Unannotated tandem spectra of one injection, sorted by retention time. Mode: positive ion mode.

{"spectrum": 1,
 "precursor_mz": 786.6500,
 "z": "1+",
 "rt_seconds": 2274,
 "mzs": [133.0858, 171.1378, 184.0733, 199.1692, 227.2006, 228.2039, 255.2313, 283.2633, 309.2783, 314.3416, 361.1934, 362.1954, 363.1971, 417.2566, 418.2588, 419.2623, 474.3224, 601.5204],
 "intensities": [3, 10, 80, 4, 30, 6, 4, 4, 4, 100, 9, 12, 4, 5, 10, 8, 4, 5]}

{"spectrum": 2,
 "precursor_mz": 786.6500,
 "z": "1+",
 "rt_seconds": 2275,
 "mzs": [314.3711, 417.3337, 418.2795, 419.2432, 473.3344, 474.3551, 475.3337, 601.6273, 768.7508],
 "intensities": [100, 5, 10, 6, 36, 99, 70, 10, 3]}

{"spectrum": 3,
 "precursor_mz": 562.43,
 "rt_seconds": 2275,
 "mzs": [95.0860, 104.1249, 109.1012, 113.0605, 123.0801, 148.1392, 164.9723, 170.0146, 170.0202, 255.8412, 268.7307, 389.0514, 476.2992, 515.4495, 562.4344],
 "intensities": [44, 46, 57, 59, 55, 48, 43, 35, 35, 44, 38, 100, 60, 51, 96]}

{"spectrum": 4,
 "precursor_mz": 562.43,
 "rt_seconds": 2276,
 "mzs": [296.3268, 329.0420, 406.9261, 460.4703, 462.5469, 467.1551, 472.5726, 473.5262, 475.3713, 476.4373, 499.4375, 502.5414, 504.5451, 505.6726, 506.4499, 516.5780, 526.5433, 527.3715, 530.7551, 543.5450, 544.4956, 545.4542],
 "intensities": [4, 28, 10, 6, 6, 68, 5, 10, 16, 9, 5, 8, 14, 7, 18, 8, 8, 11, 6, 30, 100, 24]}

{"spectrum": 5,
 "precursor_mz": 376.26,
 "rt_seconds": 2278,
 "mzs": [99.0371, 109.1368, 123.0947, 124.1062, 135.1193, 157.1439, 207.0108, 208.1249, 209.1591, 275.2802, 292.2879, 293.1938, 294.2104, 302.2743, 303.2780, 318.2874, 320.2783, 321.1558, 341.1706, 358.3387, 359.1955, 376.2593],
 "intensities": [2, 2, 2, 1, 1, 2, 3, 1, 3, 1, 1, 8, 1, 4, 2, 3, 5, 10, 1, 31, 10, 100]}

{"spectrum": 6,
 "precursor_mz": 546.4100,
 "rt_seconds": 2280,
 "mzs": [123.1657, 308.2117, 403.3063, 416.3937, 432.7131, 462.4186, 473.3349, 483.5244, 486.5154, 487.4060, 488.4858, 489.3965, 490.3521, 500.5912, 501.4979, 510.4147, 511.3723, 514.5712, 527.6146, 528.4935, 529.4152, 537.9654],
 "intensities": [4, 38, 4, 3, 3, 7, 42, 4, 8, 6, 6, 11, 22, 13, 9, 5, 7, 3, 16, 100, 71, 6]}

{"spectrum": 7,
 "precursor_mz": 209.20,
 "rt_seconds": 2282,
 "mzs": [139.1208, 149.0505, 166.9480, 182.2363, 190.2261, 191.1014],
 "intensities": [6, 84, 58, 7, 6, 100]}

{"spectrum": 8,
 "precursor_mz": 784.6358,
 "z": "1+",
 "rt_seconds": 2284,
 "mzs": [184.0734, 207.9982, 305.1294, 312.3272, 361.1926, 417.2552, 473.3184, 577.5162],
 "intensities": [36, 15, 6, 3, 100, 94, 26, 5]}

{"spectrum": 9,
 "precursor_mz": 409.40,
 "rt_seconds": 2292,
 "mzs": [97.1181, 109.1266, 111.1032, 123.0965, 139.1522, 151.1716, 179.2216, 193.1733, 205.2362, 207.2469, 225.2354, 233.2124, 249.3102, 267.2646, 293.3433, 307.3593, 349.3332, 351.2990, 353.3181, 365.3705, 373.4235, 391.4222],
 "intensities": [4, 9, 5, 14, 4, 15, 4, 6, 4, 5, 6, 5, 3, 4, 5, 4, 4, 5, 6, 4, 18, 100]}

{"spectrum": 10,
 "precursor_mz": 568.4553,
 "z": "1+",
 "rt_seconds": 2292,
 "mzs": [123.1167, 311.2940, 328.3205, 368.3520, 394.3677, 568.4557],
 "intensities": [19, 10, 4, 100, 5, 25]}

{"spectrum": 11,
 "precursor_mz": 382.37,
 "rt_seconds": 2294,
 "mzs": [98.0810, 254.3135, 284.2732, 308.3311, 310.3287, 323.3173, 324.3330, 325.3046, 337.3792, 340.3376, 352.3562, 354.3917, 364.3632, 365.3514],
 "intensities": [11, 4, 28, 15, 13, 20, 3, 10, 5, 10, 4, 100, 69, 6]}

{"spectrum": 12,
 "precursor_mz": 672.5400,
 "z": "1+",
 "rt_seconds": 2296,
 "mzs": [475.3969, 476.3419, 500.4167, 501.5005, 560.4070, 612.5374, 654.5689],
 "intensities": [35, 3, 4, 6, 100, 18, 4]}

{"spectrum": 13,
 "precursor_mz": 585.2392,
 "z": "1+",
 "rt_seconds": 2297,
 "mzs": [211.1975, 340.0455, 566.7862, 568.1066],
 "intensities": [28, 17, 4, 100]}

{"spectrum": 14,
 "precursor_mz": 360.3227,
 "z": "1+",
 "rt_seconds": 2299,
 "mzs": [136.1232, 137.0960, 149.0808, 152.0640, 166.1014, 173.1512, 177.0988, 191.1171, 192.2403, 200.0684, 233.1797, 234.2591, 247.2578, 303.3439, 304.1561, 305.1255, 316.2420, 318.3628, 325.3340, 332.3806, 342.3576, 343.2043],
 "intensities": [4, 4, 5, 7, 5, 5, 4, 12, 6, 5, 5, 7, 5, 6, 5, 87, 4, 9, 5, 10, 100, 33]}

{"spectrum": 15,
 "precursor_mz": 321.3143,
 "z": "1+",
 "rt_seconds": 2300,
 "mzs": [95.0852, 97.0646, 97.1009, 107.0854, 109.1010, 111.0803, 111.1166, 121.1011, 123.1168, 125.0960, 125.1323, 135.1168, 137.1324, 139.1117, 149.1324, 151.1481, 163.1481, 177.1639, 191.1793, 265.0626, 303.3045, 321.3147],
 "intensities": [8, 1, 10, 1, 8, 2, 7, 4, 5, 1, 2, 5, 3, 1, 4, 2, 2, 2, 1, 2, 19, 100]}

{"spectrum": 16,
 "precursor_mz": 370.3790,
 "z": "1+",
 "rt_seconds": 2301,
 "mzs": [142.1229, 284.3309, 310.3097, 314.1878, 324.3263, 325.3287, 340.3582, 342.3723, 352.3573],
 "intensities": [4, 9, 7, 30, 9, 11, 7, 11, 100]}

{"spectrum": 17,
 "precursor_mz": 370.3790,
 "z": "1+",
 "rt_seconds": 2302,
 "mzs": [310.3729, 314.2043, 325.3545, 342.3364, 352.3597, 353.4151],
 "intensities": [7, 20, 5, 9, 100, 9]}

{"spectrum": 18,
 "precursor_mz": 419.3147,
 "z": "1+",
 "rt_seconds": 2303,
 "mzs": [85.0997, 113.0447, 127.0846, 141.0932, 148.9741, 181.1039, 261.1534, 275.0981, 279.2324, 289.1160, 293.1606, 307.2261, 361.4346, 363.2062, 401.3629, 402.3644],
 "intensities": [18, 5, 67, 6, 22, 6, 10, 100, 4, 8, 37, 4, 4, 9, 32, 4]}

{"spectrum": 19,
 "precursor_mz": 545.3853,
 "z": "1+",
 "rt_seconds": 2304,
 "mzs": [123.1637, 405.4622, 432.4511, 433.2926, 459.5363, 471.3464, 482.4045, 485.5178, 487.5380, 488.3821, 489.3126, 489.9189, 499.5110, 500.3985, 509.5047, 513.4847, 526.5671, 527.5198, 528.3743],
 "intensities": [3, 4, 7, 10, 3, 10, 6, 3, 12, 22, 100, 8, 10, 55, 5, 3, 9, 73, 7]}

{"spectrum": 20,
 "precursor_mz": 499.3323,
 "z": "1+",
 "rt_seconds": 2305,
 "mzs": [387.2081, 443.2709, 499.3330],
 "intensities": [17, 100, 15]}

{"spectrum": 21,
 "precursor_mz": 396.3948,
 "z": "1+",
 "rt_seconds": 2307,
 "mzs": [109.0538, 112.0898, 130.1558, 192.1854, 267.1711, 282.3143, 298.3207, 312.3852, 323.3614, 324.3894, 336.4100, 337.4150, 338.3943, 340.3632, 350.3961, 351.2800, 352.3608, 354.3511, 360.3155, 366.3900, 378.3474, 379.3208],
 "intensities": [3, 3, 6, 4, 6, 5, 6, 8, 38, 5, 15, 10, 9, 8, 12, 6, 3, 25, 14, 4, 100, 15]}

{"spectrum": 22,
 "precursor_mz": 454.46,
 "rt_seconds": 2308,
 "mzs": [267.2254, 394.3601, 419.4492, 422.4918, 436.4696, 437.3778],
 "intensities": [5, 10, 3, 3, 29, 100]}

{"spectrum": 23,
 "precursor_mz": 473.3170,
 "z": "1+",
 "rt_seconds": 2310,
 "mzs": [305.1301, 361.1926, 417.2551, 473.3173],
 "intensities": [5, 59, 98, 100]}

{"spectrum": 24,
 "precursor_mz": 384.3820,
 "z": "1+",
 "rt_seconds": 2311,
 "mzs": [146.0812, 323.3309, 338.3777, 366.3730, 384.3854],
 "intensities": [4, 100, 4, 15, 36]}

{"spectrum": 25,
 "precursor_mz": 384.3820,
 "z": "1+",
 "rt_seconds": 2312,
 "mzs": [146.1195, 323.3749, 366.3636, 367.3268],
 "intensities": [7, 100, 36, 12]}

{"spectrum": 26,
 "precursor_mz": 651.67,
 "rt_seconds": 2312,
 "mzs": [483.1922, 539.2549, 595.3179],
 "intensities": [7, 100, 93]}

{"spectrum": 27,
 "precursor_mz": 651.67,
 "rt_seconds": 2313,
 "mzs": [312.3521, 313.3745, 314.3405, 339.3576, 340.3877, 539.3247, 540.4215, 595.3901, 596.4032, 633.6441],
 "intensities": [17, 29, 13, 4, 4, 13, 3, 100, 28, 5]}

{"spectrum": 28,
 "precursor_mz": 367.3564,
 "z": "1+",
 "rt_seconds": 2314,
 "mzs": [97.0904, 109.0559, 111.1445, 123.1648, 125.1483, 137.1721, 185.1456, 191.1923, 199.2089, 213.1582, 227.2416, 241.1816, 255.2449, 265.2803, 269.2495, 283.2953, 297.3357, 311.2063, 321.2824, 331.3386, 349.3302, 350.2763],
 "intensities": [5, 4, 5, 6, 5, 4, 4, 4, 7, 8, 9, 10, 11, 4, 14, 11, 8, 21, 4, 19, 100, 5]}

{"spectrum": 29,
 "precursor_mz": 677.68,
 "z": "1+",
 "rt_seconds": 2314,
 "mzs": [115.1285, 119.0851, 140.0720, 162.2055, 172.9986, 173.0033, 177.1968, 184.0731, 185.0767, 255.2308, 281.7573, 304.0080, 311.2978, 331.1873, 382.1642, 395.2694, 583.9388],
 "intensities": [7, 6, 6, 7, 6, 5, 8, 59, 10, 14, 8, 6, 10, 8, 7, 100, 8]}

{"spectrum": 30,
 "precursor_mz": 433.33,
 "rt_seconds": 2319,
 "mzs": [85.1121, 123.0382, 127.0900, 141.0508, 149.1257, 167.0909, 275.0918, 279.2547, 289.1006, 293.1696, 307.1751, 321.3700, 335.2387, 349.3013, 363.3196, 375.2563, 376.2786, 377.2200, 397.4164, 414.4854, 415.3914, 416.2712],
 "intensities": [23, 4, 31, 31, 9, 8, 23, 3, 24, 49, 39, 5, 4, 4, 4, 10, 5, 100, 4, 4, 39, 5]}

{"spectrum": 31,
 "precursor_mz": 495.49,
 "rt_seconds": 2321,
 "mzs": [208.2349, 227.2599, 308.3678, 323.3221, 379.4108, 383.3889, 421.4502, 423.3583, 439.3608, 440.3072, 448.4898, 449.4740, 450.6600, 463.5397, 467.5351, 477.4740, 478.5191, 480.5240, 495.4964],
 "intensities": [5, 6, 9, 6, 4, 4, 4, 4, 22, 5, 92, 7, 3, 5, 5, 100, 52, 4, 50]}

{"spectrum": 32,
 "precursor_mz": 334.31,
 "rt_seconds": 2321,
 "mzs": [109.1010, 175.1635, 222.9365, 226.1704, 238.8931, 250.9140, 265.0406, 273.0412, 278.0936, 316.2981, 329.9728, 334.3084],
 "intensities": [2, 1, 1, 1, 1, 1, 1, 1, 9, 3, 1, 100]}

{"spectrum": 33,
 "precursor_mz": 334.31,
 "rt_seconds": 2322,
 "mzs": [95.1322, 111.1024, 151.1395, 152.0630, 168.0375, 191.8206, 197.1422, 213.1953, 236.3007, 246.2832, 250.2740, 274.1737, 276.2490, 278.1169, 299.3306, 300.1655, 306.1618, 316.2006, 317.3268],
 "intensities": [7, 7, 25, 5, 3, 4, 5, 6, 5, 3, 18, 8, 5, 49, 12, 9, 10, 100, 24]}

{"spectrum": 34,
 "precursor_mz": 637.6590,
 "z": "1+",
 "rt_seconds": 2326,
 "mzs": [135.0806, 163.0747, 179.1070, 337.0273, 345.1264, 346.1299, 363.1707, 393.0860, 401.1864, 402.1908, 403.1935, 431.2271, 457.2483, 458.2533, 459.2552, 507.2659, 524.2635, 525.1865, 525.2850, 563.3196, 580.3273, 581.2433],
 "intensities": [10, 14, 10, 5, 7, 6, 6, 16, 12, 34, 29, 5, 8, 29, 49, 8, 5, 38, 8, 5, 6, 100]}

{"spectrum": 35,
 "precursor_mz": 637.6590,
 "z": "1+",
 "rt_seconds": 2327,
 "mzs": [312.3266, 326.3532, 458.3177, 459.2585, 525.2917, 563.4086, 577.5907, 579.5042, 580.5096, 581.3463, 582.3906, 619.5340, 620.5190, 629.1669],
 "intensities": [13, 100, 5, 4, 7, 5, 3, 4, 11, 96, 12, 15, 5, 5]}

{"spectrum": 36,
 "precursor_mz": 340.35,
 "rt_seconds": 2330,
 "mzs": [135.1036, 136.0669, 213.2088, 268.2503, 270.3024, 280.3263, 284.3362, 296.3477, 303.3452, 304.3368, 305.3462, 322.2535, 323.3763],
 "intensities": [4, 3, 3, 8, 5, 6, 21, 14, 3, 20, 46, 35, 100]}

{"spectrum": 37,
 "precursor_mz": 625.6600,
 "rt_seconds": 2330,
 "mzs": [91.0539, 105.0696, 312.3256, 313.3290, 314.3329, 339.2887],
 "intensities": [4, 100, 26, 32, 13, 11]}

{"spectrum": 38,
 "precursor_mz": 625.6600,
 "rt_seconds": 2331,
 "mzs": [312.3453, 313.3123, 314.3249, 339.2807, 519.4098, 569.4340, 607.4608, 608.5706],
 "intensities": [58, 100, 56, 13, 4, 4, 13, 5]}

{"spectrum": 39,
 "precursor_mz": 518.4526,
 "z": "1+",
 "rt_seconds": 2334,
 "mzs": [251.1653, 291.1219, 363.3005, 406.2942, 407.2961, 473.3079, 500.3952, 501.3655],
 "intensities": [7, 5, 9, 100, 5, 6, 7, 15]}

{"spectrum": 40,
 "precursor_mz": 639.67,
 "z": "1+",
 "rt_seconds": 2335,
 "mzs": [197.1435, 314.3736, 326.3634, 327.3347, 353.3872, 481.3146, 527.6172, 561.5388, 565.6320, 579.6098, 580.5583, 581.6131, 582.4053, 583.3754, 584.4815, 593.4496, 595.5292, 597.5586, 604.7794, 607.7141, 621.5279, 622.6172],
 "intensities": [7, 36, 35, 74, 8, 6, 9, 6, 16, 26, 6, 16, 12, 100, 18, 6, 6, 10, 8, 10, 68, 28]}

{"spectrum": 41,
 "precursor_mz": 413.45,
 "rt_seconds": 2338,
 "mzs": [111.0303, 203.1855, 217.1391, 245.2192, 267.1616, 269.0488, 287.2415, 295.3356, 301.0991, 302.2188, 313.3272, 325.3582, 329.3859, 353.3606, 355.2291, 357.3591, 366.4442, 368.4173, 371.3781, 377.4545, 395.3748, 396.3567],
 "intensities": [5, 7, 10, 26, 8, 9, 15, 5, 20, 6, 6, 8, 11, 19, 16, 18, 21, 12, 7, 6, 100, 47]}

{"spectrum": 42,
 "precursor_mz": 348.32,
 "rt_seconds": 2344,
 "mzs": [98.9982, 125.1567, 135.0301, 173.1178, 181.2021, 195.1382, 196.9164, 206.1767, 222.0614, 236.2434, 246.7290, 250.2937, 262.7448, 264.2432, 280.1237, 288.0838, 291.0641, 312.2856, 316.9847, 329.3746, 330.3158, 331.2315],
 "intensities": [4, 3, 3, 3, 3, 6, 4, 5, 3, 9, 7, 7, 5, 9, 10, 3, 5, 7, 5, 7, 100, 32]}

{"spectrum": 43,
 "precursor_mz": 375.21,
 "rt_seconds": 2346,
 "mzs": [109.1011, 123.1167, 263.0831, 319.1457, 375.2080],
 "intensities": [2, 3, 16, 68, 100]}

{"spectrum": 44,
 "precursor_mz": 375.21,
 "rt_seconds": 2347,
 "mzs": [109.1285, 123.0543, 151.1972, 179.1776, 189.1827, 207.1257, 263.2176, 291.2023, 293.1466, 319.1465, 320.1022, 357.3676, 358.3238],
 "intensities": [6, 6, 5, 3, 3, 3, 4, 4, 7, 100, 8, 14, 7]}

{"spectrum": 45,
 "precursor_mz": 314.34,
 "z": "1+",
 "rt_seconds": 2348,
 "mzs": [296.3740],
 "intensities": [100]}

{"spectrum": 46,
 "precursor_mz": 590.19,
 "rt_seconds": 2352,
 "mzs": [265.2646, 450.3195, 476.4416, 478.4370, 490.4468, 505.4865, 527.3025, 528.6517, 529.5591, 530.4386, 531.5158, 532.5629, 534.4304, 544.5159, 545.5832, 546.4760, 554.6626, 555.5266, 560.5297, 571.5272, 572.5249, 573.5078],
 "intensities": [7, 5, 7, 18, 38, 8, 9, 5, 7, 21, 49, 21, 14, 16, 6, 8, 13, 9, 5, 66, 100, 97]}

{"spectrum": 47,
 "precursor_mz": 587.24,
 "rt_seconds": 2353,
 "mzs": [211.1693, 250.1675, 342.0267, 457.4194, 458.3326, 513.4809, 527.5742, 529.4183, 531.5367, 543.5145, 551.6533, 568.5622, 569.6550, 570.3390],
 "intensities": [17, 53, 11, 4, 9, 3, 6, 11, 10, 4, 5, 18, 85, 100]}

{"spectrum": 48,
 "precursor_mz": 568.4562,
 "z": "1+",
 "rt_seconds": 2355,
 "mzs": [123.1168, 311.2943, 328.3209, 368.3522, 394.3679, 568.4563],
 "intensities": [18, 9, 4, 100, 5, 32]}

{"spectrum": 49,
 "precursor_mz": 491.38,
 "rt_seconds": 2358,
 "mzs": [123.0913, 137.1389, 165.1827, 417.3419, 433.4436, 435.2779, 455.4688, 473.4175, 474.3491],
 "intensities": [5, 3, 4, 4, 10, 7, 9, 100, 8]}

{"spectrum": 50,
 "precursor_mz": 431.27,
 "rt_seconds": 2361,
 "mzs": [118.0897, 125.1482, 289.0670, 314.3757, 375.1880, 375.7979, 413.3103],
 "intensities": [3, 6, 4, 17, 100, 4, 13]}

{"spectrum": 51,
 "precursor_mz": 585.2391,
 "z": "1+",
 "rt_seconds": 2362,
 "mzs": [211.1588, 339.9912, 566.8270, 568.1292],
 "intensities": [29, 15, 7, 100]}

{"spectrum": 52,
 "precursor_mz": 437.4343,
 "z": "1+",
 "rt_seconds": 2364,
 "mzs": [95.0997, 97.1130, 109.1379, 111.1219, 123.1417, 125.1114, 137.1433, 138.1297, 139.1389, 151.1431, 153.2024, 165.1933, 179.2212, 191.2007, 193.1733, 207.2105, 233.2012, 277.3275, 381.2786, 393.4541, 401.4233, 419.4372],
 "intensities": [33, 30, 70, 45, 63, 42, 46, 27, 30, 100, 25, 47, 37, 30, 70, 20, 28, 18, 28, 23, 57, 96]}

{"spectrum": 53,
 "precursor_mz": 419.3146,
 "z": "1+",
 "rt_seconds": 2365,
 "mzs": [71.0467, 85.1028, 113.0907, 127.1040, 141.1193, 149.0023, 261.1537, 275.0563, 279.0918, 289.0829, 292.2529, 293.1203, 363.3105, 401.3767, 402.4044],
 "intensities": [9, 21, 7, 67, 6, 25, 11, 100, 3, 9, 3, 27, 6, 27, 6]}

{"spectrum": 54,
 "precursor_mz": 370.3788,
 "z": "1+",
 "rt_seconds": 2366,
 "mzs": [300.2893, 314.2543, 324.3422, 325.3019, 340.3985, 342.3502, 352.3710, 353.4048, 355.1337],
 "intensities": [10, 6, 4, 9, 3, 12, 100, 4, 4]}

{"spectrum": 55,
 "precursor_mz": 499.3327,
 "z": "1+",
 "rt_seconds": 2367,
 "mzs": [387.2080, 443.2708, 499.3330],
 "intensities": [19, 100, 16]}

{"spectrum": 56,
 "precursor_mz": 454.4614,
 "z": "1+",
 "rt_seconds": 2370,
 "mzs": [211.2480, 315.2247, 329.2515, 394.4460, 395.3022, 396.3627, 398.2656, 408.4510, 409.4389, 436.4331, 437.4195],
 "intensities": [4, 4, 4, 4, 3, 6, 4, 3, 4, 52, 100]}

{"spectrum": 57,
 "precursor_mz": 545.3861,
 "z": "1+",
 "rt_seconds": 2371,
 "mzs": [277.1717, 387.3818, 405.4630, 417.3604, 432.4376, 457.3257, 471.4401, 473.5519, 482.4548, 485.5886, 487.5100, 488.7429, 489.4339, 499.5415, 500.3606, 501.4254, 509.5881, 510.5032, 513.4337, 526.5264, 527.4583, 528.4056],
 "intensities": [4, 3, 4, 4, 3, 3, 11, 3, 5, 7, 10, 16, 50, 14, 84, 5, 8, 8, 3, 10, 100, 20]}

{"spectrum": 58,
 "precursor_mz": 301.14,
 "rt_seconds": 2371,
 "mzs": [140.1414, 217.1215, 240.2331, 245.0771, 282.3137, 301.1407],
 "intensities": [1, 1, 1, 1, 1, 100]}

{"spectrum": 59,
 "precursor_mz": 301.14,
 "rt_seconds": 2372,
 "mzs": [80.9330, 109.0673, 128.0247, 137.1475, 149.1786, 153.1443, 155.1218, 175.2215, 179.1526, 185.1579, 189.1409, 199.1690, 207.1018, 217.2506, 227.2751, 231.1311, 245.2510, 254.9969, 259.2590, 265.2531, 283.2569, 284.2284],
 "intensities": [5, 4, 6, 6, 12, 8, 5, 12, 6, 5, 10, 4, 4, 20, 21, 6, 17, 13, 29, 13, 100, 25]}

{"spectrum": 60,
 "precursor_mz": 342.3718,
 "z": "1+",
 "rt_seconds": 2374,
 "mzs": [282.3162, 296.3307, 300.3254, 324.3620, 342.3723],
 "intensities": [1, 10, 2, 5, 100]}

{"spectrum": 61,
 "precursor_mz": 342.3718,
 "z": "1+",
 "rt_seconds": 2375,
 "mzs": [85.9644, 100.1120, 230.9754, 282.3434, 287.0756, 296.2986, 306.2947, 311.3254, 324.3888, 325.3616],
 "intensities": [12, 3, 4, 10, 5, 27, 4, 12, 100, 84]}

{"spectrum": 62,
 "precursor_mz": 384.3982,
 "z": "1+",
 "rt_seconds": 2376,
 "mzs": [310.3103, 323.3308, 328.3567, 338.3770, 342.3752, 354.3766, 366.3729],
 "intensities": [48, 81, 17, 16, 4, 3, 100]}

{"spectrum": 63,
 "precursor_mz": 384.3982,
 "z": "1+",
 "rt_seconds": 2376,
 "mzs": [310.3660, 323.3329, 366.4014, 367.3819],
 "intensities": [5, 23, 100, 13]}

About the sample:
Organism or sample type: Homo sapiens
MS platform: LTQ Orbitrap Velos
Method: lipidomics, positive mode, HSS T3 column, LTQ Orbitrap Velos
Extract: MPLEx chloroform phase (lipids)
Material: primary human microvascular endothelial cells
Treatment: icMERS-CoV infection
Time: 48 h
Project: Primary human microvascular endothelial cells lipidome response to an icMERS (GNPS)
